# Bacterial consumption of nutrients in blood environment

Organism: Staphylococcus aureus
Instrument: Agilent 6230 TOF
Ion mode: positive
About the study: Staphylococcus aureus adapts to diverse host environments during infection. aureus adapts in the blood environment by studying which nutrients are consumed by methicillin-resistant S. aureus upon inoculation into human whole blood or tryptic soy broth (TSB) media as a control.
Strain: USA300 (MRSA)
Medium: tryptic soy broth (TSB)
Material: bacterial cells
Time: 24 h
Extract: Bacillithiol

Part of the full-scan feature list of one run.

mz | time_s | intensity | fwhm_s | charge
761.359 | 358 | 8.0e3 | 4 | -
914.621 | 358 | 7.5e3 | 4 | -
685.435 | 358 | 6.7e3 | 4 | -
240.145 | 358 | 6.5e3 | 5 | -
501.381 | 358 | 6.5e3 | 177 | -
891.287 | 358 | 6.5e3 | 5 | -
300.204 | 358 | 6.0e3 | 6 | -
537.541 | 358 | 6.0e3 | 4 | -
353.128 | 359 | 5.2e4 | 9 | 1
211.112 | 359 | 5.1e4 | 6 | -
86.060 | 359 | 2.7e4 | 9 | -
288.163 | 359 | 1.1e4 | 9 | -
407.233 | 359 | 1.1e4 | 4 | -
303.201 | 359 | 1.0e4 | 4 | -
277.123 | 359 | 9.6e3 | 6 | -
824.316 | 359 | 8.9e3 | 13 | -
496.231 | 359 | 7.8e3 | 7 | -
410.202 | 359 | 7.2e3 | 6 | -
457.347 | 359 | 7.1e3 | 13 | -
481.277 | 359 | 6.9e3 | 19 | -
235.152 | 359 | 6.5e3 | 8 | -
273.212 | 360 | 4.1e4 | 4 | -
452.207 | 360 | 2.9e4 | 9 | -
409.192 | 360 | 2.8e4 | 10 | -
297.066 | 360 | 2.6e4 | 9 | -
570.297 | 360 | 1.6e4 | 10 | 1
562.372 | 360 | 1.5e4 | 9 | -
470.223 | 360 | 1.4e4 | 8 | -
766.517 | 360 | 1.4e4 | 9 | 1
490.234 | 360 | 9.7e3 | 8 | -
86.034 | 360 | 8.9e3 | 5 | -
344.217 | 360 | 8.4e3 | 8 | -
394.246 | 360 | 7.6e3 | 16 | -
224.180 | 360 | 7.1e3 | 8 | -
298.188 | 360 | 6.6e3 | 4 | -
358.236 | 360 | 6.4e3 | 12 | -
114.071 | 361 | 3.6e4 | 6 | -
453.216 | 361 | 2.0e4 | 29 | -
480.395 | 361 | 1.3e4 | 8 | -
393.216 | 361 | 1.1e4 | 38 | -
524.410 | 361 | 9.5e3 | 4 | -
135.054 | 361 | 9.0e3 | 7 | -
436.368 | 361 | 8.4e3 | 9 | -
722.504 | 361 | 8.3e3 | 7 | -
563.363 | 361 | 8.2e3 | 5 | -
400.303 | 361 | 7.7e3 | 10 | -
126.067 | 362 | 4.3e4 | 5 | -
192.124 | 362 | 4.3e4 | 10 | -
464.236 | 362 | 3.9e4 | 10 | -
101.103 | 362 | 3.3e4 | 6 | -
203.142 | 362 | 3.2e4 | 11 | -
243.162 | 362 | 3.0e4 | 5 | -
172.119 | 362 | 2.8e4 | 6 | -
792.546 | 362 | 2.2e4 | 7 | 1
216.140 | 362 | 1.9e4 | 8 | -
296.146 | 362 | 1.9e4 | 5 | -
262.186 | 362 | 1.8e4 | 170 | -
55.029 | 362 | 1.8e4 | 12 | -
215.152 | 362 | 1.8e4 | 4 | -
158.046 | 362 | 1.7e4 | 6 | -
666.631 | 362 | 1.6e4 | 7 | 1
465.246 | 362 | 1.5e4 | 8 | -
115.051 | 362 | 1.4e4 | 4 | -
295.172 | 362 | 1.3e4 | 6 | -
165.122 | 362 | 1.3e4 | 5 | -
313.201 | 362 | 1.3e4 | 4 | -
479.244 | 362 | 1.1e4 | 6 | -
199.075 | 362 | 1.0e4 | 6 | -
430.256 | 362 | 7.9e3 | 7 | -
224.117 | 362 | 7.9e3 | 7 | -
380.248 | 362 | 7.3e3 | 5 | -
761.375 | 362 | 6.5e3 | 171 | -
421.248 | 362 | 6.1e3 | 10 | -
513.440 | 362 | 6.0e3 | 4 | -
531.272 | 362 | 5.9e3 | 5 | -
578.383 | 362 | 5.9e3 | 9 | -
219.138 | 363 | 5.2e4 | 9 | -
195.116 | 363 | 3.7e4 | 5 | -
478.234 | 363 | 2.7e4 | 7 | -
338.203 | 363 | 2.1e4 | 5 | -
188.148 | 363 | 1.6e4 | 6 | -
220.154 | 363 | 1.5e4 | 9 | -
379.313 | 363 | 1.4e4 | 6 | -
310.208 | 363 | 9.3e3 | 41 | -
329.292 | 363 | 7.6e3 | 41 | -
517.376 | 363 | 7.1e3 | 181 | -
319.231 | 363 | 6.6e3 | 6 | -
597.327 | 363 | 6.3e3 | 11 | -
234.163 | 363 | 6.3e3 | 6 | -
347.232 | 363 | 6.3e3 | 7 | -
365.150 | 364 | 5.0e4 | 6 | -
112.050 | 364 | 3.8e4 | 7 | -
189.137 | 364 | 3.5e4 | 4 | -
127.098 | 364 | 3.1e4 | 6 | -
751.262 | 364 | 2.6e4 | 5 | 1
246.161 | 364 | 2.5e4 | 7 | -
263.022 | 364 | 2.0e4 | 9 | -
933.323 | 364 | 1.6e4 | 5 | -
627.157 | 364 | 1.1e4 | 5 | -
263.191 | 364 | 8.5e3 | 14 | -
